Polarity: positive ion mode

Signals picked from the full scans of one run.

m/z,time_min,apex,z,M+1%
230.992,0.99,8.3e1,-,-
460.198,0.99,6.1e1,-,-
545.044,1.00,4.7e1,-,-
319.042,1.01,9.3e1,-,-
397.996,1.01,8.9e1,-,-
307.073,1.01,5.5e1,-,-
832.923,1.01,3.6e1,-,-
182.036,1.01,3.6e1,-,-
756.058,1.02,1.2e2,-,-
189.041,1.02,5.1e1,-,-
758.054,1.02,5.0e1,-,-
794.963,1.02,3.6e1,-,-
397.992,1.04,7.6e1,-,-
131.037,1.07,4.1e1,-,-
157.014,1.07,4.6e1,-,-
307.077,1.08,4.8e1,-,-
693.014,1.10,5.2e1,-,-
619.990,1.11,5.7e1,-,-
119.036,1.11,3.9e1,-,-
334.998,1.12,4.1e1,-,-
810.928,1.13,5.6e1,-,-
757.017,1.13,5.1e1,-,-
974.172,1.14,3.8e1,-,-
320.038,1.15,7.7e1,-,-
340.080,1.15,4.7e1,-,-
281.082,1.16,3.7e1,-,-
705.063,1.17,1.2e2,1,35
179.050,1.17,1.1e2,-,-
972.160,1.17,6.2e1,-,-
340.074,1.17,4.6e1,-,-
413.955,1.18,7.6e1,-,-
639.103,1.18,6.9e1,-,-
677.061,1.19,9.9e1,1,27
397.990,1.19,7.2e1,-,-
360.038,1.20,7.4e1,-,-
693.024,1.20,7.1e1,1,49
619.995,1.20,6.0e1,-,-
315.988,1.20,3.7e1,-,-
663.068,1.21,3.8e1,-,-
141.019,1.22,5.7e1,-,-
177.042,1.22,5.7e1,-,-
589.984,1.22,3.6e1,-,-
256.082,1.23,4.4e1,-,-
124.040,1.23,4.2e1,-,-
175.120,1.23,4.7e1,-,-
608.034,1.27,4.3e1,-,-
477.950,1.28,1.1e2,-,-
874.929,1.28,4.8e1,-,-
184.024,1.28,4.4e1,-,-
461.988,1.29,7.1e1,-,-
348.067,1.30,1.0e2,-,-
130.088,1.30,1.0e2,-,-
277.032,1.30,8.9e1,-,-
115.040,1.30,5.6e1,-,-
677.059,1.32,5.9e1,-,-
619.989,1.32,4.3e1,-,-
319.038,1.33,4.5e1,-,-
576.000,1.34,3.7e1,-,-
692.002,1.34,3.5e1,-,-
693.018,1.34,6.5e1,-,-
503.980,1.34,4.2e1,-,-
810.923,1.34,3.5e1,-,-
287.963,1.35,4.2e1,-,-
113.965,1.36,5.2e1,-,-
141.960,1.38,1.0e2,-,-
287.968,1.38,3.5e1,-,-
320.035,1.39,4.5e1,-,-
158.965,1.40,4.4e1,-,-
667.103,1.41,7.0e1,-,-
104.054,1.42,5.1e1,-,-
1079.028,1.42,4.1e1,-,-
977.178,1.42,3.5e1,-,-
340.077,1.43,8.7e1,1,21
816.157,1.43,6.5e1,-,-
706.063,1.43,5.2e1,-,-
133.033,1.44,1.3e2,-,-
972.161,1.44,6.6e1,-,-
615.165,1.45,4.2e1,-,-
162.023,1.45,8.4e1,-,-
308.516,1.45,5.7e1,-,-
233.060,1.46,1.1e2,1,14
1080.041,1.46,8.5e1,-,-
707.067,1.46,4.8e1,-,-
615.151,1.46,4.3e1,-,-
664.094,1.47,1.1e2,1,38
667.109,1.47,6.4e1,-,-
251.068,1.47,6.3e1,-,-
113.964,1.47,4.8e1,-,-
1082.051,1.47,4.1e1,-,-
478.016,1.47,3.9e1,-,-
307.077,1.49,6.2e1,-,-
484.101,1.49,3.5e1,-,-
482.100,1.50,1.5e2,-,-
1079.049,1.50,4.2e1,-,-
1023.115,1.51,8.3e1,-,-
665.076,1.51,4.6e1,-,-
302.067,1.53,4.2e1,-,-
613.144,1.53,3.6e1,-,-
304.042,1.54,9.1e1,-,-
973.180,1.54,4.2e1,-,-
413.955,1.55,9.0e1,-,-
320.038,1.56,6.5e1,-,-
625.983,1.56,4.2e1,-,-
319.042,1.56,5.8e1,-,-
451.019,1.56,3.5e1,-,-
757.016,1.57,5.7e1,-,-
335.001,1.57,4.2e1,-,-
450.006,1.57,4.1e1,-,-
576.002,1.59,1.3e2,-,-
972.168,1.59,1.0e2,1,45
692.014,1.59,7.8e1,-,-
719.055,1.60,1.4e2,1,29
661.083,1.60,5.2e1,1,39
145.051,1.60,4.9e1,-,-
454.980,1.60,4.6e1,1,20
888.987,1.60,4.4e1,1,53
1054.045,1.61,1.1e2,1,40
397.990,1.61,9.3e1,-,-
1102.033,1.61,6.2e1,1,57
567.037,1.61,4.8e1,-,-
262.073,1.61,3.7e1,-,-
663.063,1.62,1.2e2,-,-
998.128,1.62,8.1e1,1,28
757.007,1.62,6.4e1,-,-
1022.087,1.62,5.1e1,-,-
451.028,1.62,3.9e1,-,-
559.159,1.62,3.6e1,-,-
625.983,1.62,3.6e1,-,-
287.967,1.62,1.3e2,-,-
120.030,1.62,1.2e2,-,-
1053.045,1.62,9.8e1,-,-
302.068,1.62,5.1e1,-,-
918.161,1.62,4.2e1,1,44
119.036,1.63,1.2e2,-,-
287.970,1.63,1.2e2,-,-
695.025,1.63,6.1e1,-,-
413.958,1.65,8.7e1,1,23
336.001,1.67,3.6e1,-,-
211.962,1.70,7.2e1,-,-
326.965,1.70,4.4e1,1,15
256.970,1.70,3.7e1,-,-
228.969,1.71,7.4e1,-,-
270.093,1.79,7.2e1,-,-
124.041,1.80,4.6e1,-,-
186.959,1.84,3.8e1,-,-
322.101,1.84,3.8e1,-,-
312.127,1.86,9.0e1,-,-
482.106,1.86,5.6e1,-,-
298.564,1.87,1.5e2,2,33
666.056,1.87,1.3e2,-,-
667.064,1.87,9.1e1,1,38
637.103,1.87,4.8e1,-,-
346.053,1.87,4.8e1,-,-
245.058,1.87,4.3e1,-,-
242.557,1.87,4.0e1,-,-
275.561,1.88,1.1e2,-,-
165.057,1.88,1.0e2,-,-
409.083,1.88,9.5e1,-,-
972.170,1.88,8.6e1,1,46
136.076,1.88,6.8e1,-,-
269.564,1.88,4.9e1,-,-
361.001,1.88,4.6e1,1,33
101.024,1.89,3.8e1,-,-
166.071,1.90,7.2e1,-,-
241.154,1.90,5.4e1,-,-
141.960,1.91,1.5e2,-,-
170.046,1.91,4.0e1,-,-
306.147,1.95,7.0e1,-,-
176.038,1.98,3.9e1,-,-
473.203,2.00,6.6e1,-,-
138.093,2.00,6.3e1,-,-
128.953,2.00,4.5e1,-,-
307.580,2.00,4.3e1,-,-
116.070,2.02,7.0e1,-,-
143.038,2.02,3.5e1,-,-
116.072,2.03,9.1e1,-,-
148.052,2.03,5.3e1,-,-
180.073,2.03,4.4e1,-,-
164.074,2.04,1.1e2,-,-
613.153,2.05,3.5e1,-,-
102.127,2.06,4.2e1,-,-
133.107,2.06,3.6e1,-,-
392.104,2.07,3.6e1,1,22
140.034,2.08,4.9e1,-,-
356.125,2.11,3.5e1,-,-
102.014,2.12,3.9e1,-,-
130.008,2.13,3.5e1,-,-
128.954,2.16,5.0e1,-,-
186.957,2.16,4.9e1,-,-
229.152,2.16,3.7e1,-,-
342.136,2.17,1.2e2,-,-
229.156,2.17,4.4e1,-,-
124.039,2.18,8.1e1,-,-
361.134,2.21,4.1e1,-,-
132.049,2.24,1.2e2,-,-
306.099,2.24,5.3e1,-,-
347.008,2.25,8.1e1,-,-
294.099,2.25,4.3e1,-,-
282.151,2.25,4.3e1,-,-
318.049,2.26,4.7e1,-,-
286.093,2.26,3.6e1,-,-
130.009,2.27,4.2e1,-,-
308.086,2.27,4.3e1,-,-
307.075,2.31,4.4e1,-,-
146.061,2.35,1.4e2,-,-
180.066,2.39,8.6e1,-,-
508.141,2.40,1.2e2,-,-
211.081,2.41,9.9e1,-,-
568.154,2.41,4.1e1,-,-
397.022,2.43,4.9e1,-,-
163.044,2.43,3.6e1,-,-
396.010,2.44,4.1e1,-,-
291.086,2.46,4.1e1,-,-
275.111,2.47,4.9e1,-,-
277.084,2.47,4.4e1,-,-
109.028,2.51,3.7e1,-,-
127.039,2.52,1.0e2,-,-
385.100,2.52,3.4e1,-,-
461.955,2.53,1.2e2,1,36
380.996,2.53,1.2e2,-,-
328.087,2.53,1.1e2,-,-
431.995,2.53,9.7e1,-,-
118.033,2.53,8.0e1,-,-
148.027,2.53,7.9e1,-,-
166.036,2.53,7.8e1,-,-
460.952,2.53,6.2e1,-,-
382.010,2.53,3.8e1,-,-
178.049,2.55,4.0e1,-,-
167.093,2.55,1.4e2,-,-
131.050,2.55,5.0e1,-,-
149.063,2.56,3.6e1,-,-
344.077,2.59,4.8e1,-,-
358.082,2.63,6.3e1,1,24
342.112,2.63,3.6e1,-,-
158.083,2.64,1.1e2,-,-
186.958,2.64,6.0e1,-,-
365.186,2.64,4.7e1,1,30
195.124,2.65,4.2e1,-,-
162.057,2.66,5.2e1,-,-
429.125,2.67,7.1e1,-,-
279.101,2.70,6.5e1,-,-
130.009,2.71,4.3e1,-,-
282.976,2.73,7.7e1,-,-
228.049,2.74,4.7e1,-,-
182.047,2.74,3.5e1,-,-
415.109,2.75,5.2e1,-,-
253.063,2.75,5.1e1,-,-
186.957,2.77,5.1e1,-,-
283.079,2.81,5.1e1,-,-
440.214,2.81,4.9e1,-,-
299.052,2.82,4.0e1,-,-
400.140,2.82,1.2e2,1,23
238.091,2.82,1.2e2,-,-
188.110,2.82,1.1e2,-,-
355.109,2.85,1.1e2,-,-
319.127,2.88,4.7e1,-,-
192.141,2.90,1.1e2,-,-
186.959,2.90,5.3e1,-,-
434.006,2.97,1.1e2,-,-
284.992,2.97,8.2e1,-,-
469.220,2.99,8.7e1,-,-
310.159,3.00,1.0e2,-,-
128.953,3.02,6.7e1,-,-
239.152,3.02,5.3e1,-,-
298.091,3.05,6.8e1,-,-
392.139,3.11,1.2e2,1,20
102.014,3.13,5.2e1,-,-
598.263,3.13,4.2e1,-,-
379.065,3.14,5.7e1,-,-
703.184,3.14,3.9e1,-,-
117.092,3.15,5.7e1,-,-
342.174,3.15,5.2e1,-,-
363.102,3.15,5.0e1,1,16
626.040,3.17,1.4e2,1,58
382.015,3.18,1.1e2,-,-
339.986,3.18,1.0e2,-,-
137.025,3.18,4.7e1,-,-
413.130,3.20,7.0e1,-,-
193.052,3.20,5.5e1,-,-
186.955,3.22,5.4e1,-,-
158.004,3.28,1.1e2,-,-
102.017,3.29,4.3e1,-,-
393.065,3.32,5.5e1,-,-
283.173,3.32,4.6e1,-,-
498.163,3.33,1.3e2,-,-
943.159,3.33,5.0e1,-,-
819.147,3.33,4.2e1,-,-
908.252,3.34,1.4e2,-,-
909.240,3.34,1.3e2,-,-
987.205,3.34,1.1e2,-,-
185.123,3.34,8.1e1,-,-
753.067,3.34,7.5e1,1,50
550.027,3.34,7.4e1,-,-
623.165,3.34,6.9e1,-,-
209.057,3.34,6.5e1,-,-
496.109,3.34,5.9e1,-,-
573.148,3.34,5.2e1,-,-
138.129,3.34,5.1e1,-,-
1042.113,3.34,5.0e1,-,-
368.096,3.34,4.9e1,-,-
438.110,3.34,4.6e1,-,-
916.123,3.34,4.5e1,-,-
532.051,3.34,4.3e1,-,-
998.062,3.34,3.6e1,-,-
131.069,3.34,3.5e1,-,-
336.112,3.34,3.4e1,-,-
422.015,3.35,1.4e2,-,-
355.004,3.41,5.9e1,-,-
325.046,3.41,5.7e1,-,-
233.982,3.41,4.8e1,-,-
353.999,3.42,1.4e2,-,-
440.033,3.42,1.4e2,-,-
139.040,3.42,9.4e1,-,-
411.080,3.42,8.5e1,-,-
409.104,3.42,5.9e1,-,-
341.132,3.42,4.8e1,-,-
441.045,3.42,4.6e1,-,-
310.141,3.48,5.4e1,-,-
457.106,3.49,7.2e1,1,24
207.062,3.53,8.9e1,-,-
757.202,3.54,1.4e2,-,-
193.050,3.54,1.0e2,-,-
128.953,3.54,6.8e1,-,-
186.959,3.57,6.8e1,-,-
113.965,3.59,1.4e2,-,-
327.198,3.59,4.1e1,-,-
102.014,3.60,4.8e1,-,-
186.956,3.64,6.3e1,-,-
141.960,3.64,8.7e1,-,-
219.104,3.66,3.7e1,-,-
386.110,3.67,5.5e1,-,-
125.024,3.67,3.9e1,-,-
351.102,3.68,4.0e1,-,-
836.146,3.72,3.7e1,-,-
422.131,3.73,1.3e2,-,-
649.070,3.73,7.1e1,-,-
648.060,3.73,5.8e1,-,-
364.120,3.74,8.3e1,-,-
1137.271,3.75,5.6e1,-,-
102.015,3.76,4.3e1,-,-
130.009,3.79,5.6e1,-,-
293.114,3.80,5.3e1,-,-
174.971,3.81,5.5e1,-,-
236.131,3.81,5.4e1,-,-
487.044,3.81,1.4e2,-,-
398.178,3.81,1.1e2,-,-
994.231,3.81,1.1e2,-,-
602.082,3.81,9.7e1,-,-
611.173,3.81,7.8e1,-,-
1187.291,3.81,6.5e1,-,-
373.117,3.81,5.7e1,-,-
1060.218,3.81,4.9e1,-,-
488.038,3.81,4.1e1,-,-
811.194,3.82,1.2e2,-,-
673.106,3.82,1.2e2,-,-
378.020,3.82,1.1e2,-,-
609.134,3.82,1.1e2,-,-
418.160,3.82,9.9e1,-,-
531.157,3.82,9.6e1,-,-
432.176,3.82,8.5e1,-,-
599.138,3.82,7.3e1,2,64
145.050,3.82,6.1e1,-,-
550.170,3.82,6.0e1,-,-
573.126,3.82,6.0e1,-,-
233.085,3.82,5.1e1,-,-
798.191,3.82,5.0e1,1,61
406.093,3.82,4.3e1,-,-
349.067,3.82,4.2e1,-,-
388.248,3.82,4.2e1,-,-
1021.247,3.82,3.9e1,-,-
662.096,3.82,3.8e1,-,-
663.094,3.82,3.8e1,-,-
591.151,3.82,3.7e1,-,-
773.221,3.83,1.3e2,-,-
331.114,3.83,4.9e1,-,-
889.142,3.84,6.5e1,-,-
561.156,3.85,7.5e1,-,-
398.111,3.85,7.5e1,-,-
385.108,3.85,6.7e1,-,-
558.175,3.86,1.1e2,-,-
479.069,3.86,9.9e1,-,-
382.094,3.86,6.4e1,-,-
1010.026,3.86,6.3e1,-,-
269.056,3.86,5.8e1,-,-
423.077,3.86,9.4e1,-,-
595.153,3.86,7.2e1,-,-
783.200,3.86,5.3e1,-,-
177.077,3.87,5.3e1,-,-
531.974,3.87,4.3e1,-,-
422.158,3.89,3.4e1,-,-
355.173,3.90,1.5e2,-,-
154.984,3.94,3.6e1,-,-
741.206,3.96,1.3e2,-,-
635.138,3.96,1.1e2,-,-
797.192,3.96,7.5e1,-,-
442.034,3.96,4.6e1,-,-
242.100,3.96,3.9e1,-,-
811.181,3.96,3.9e1,1,46
790.250,3.97,1.2e2,1,31
369.113,3.97,9.3e1,1,22
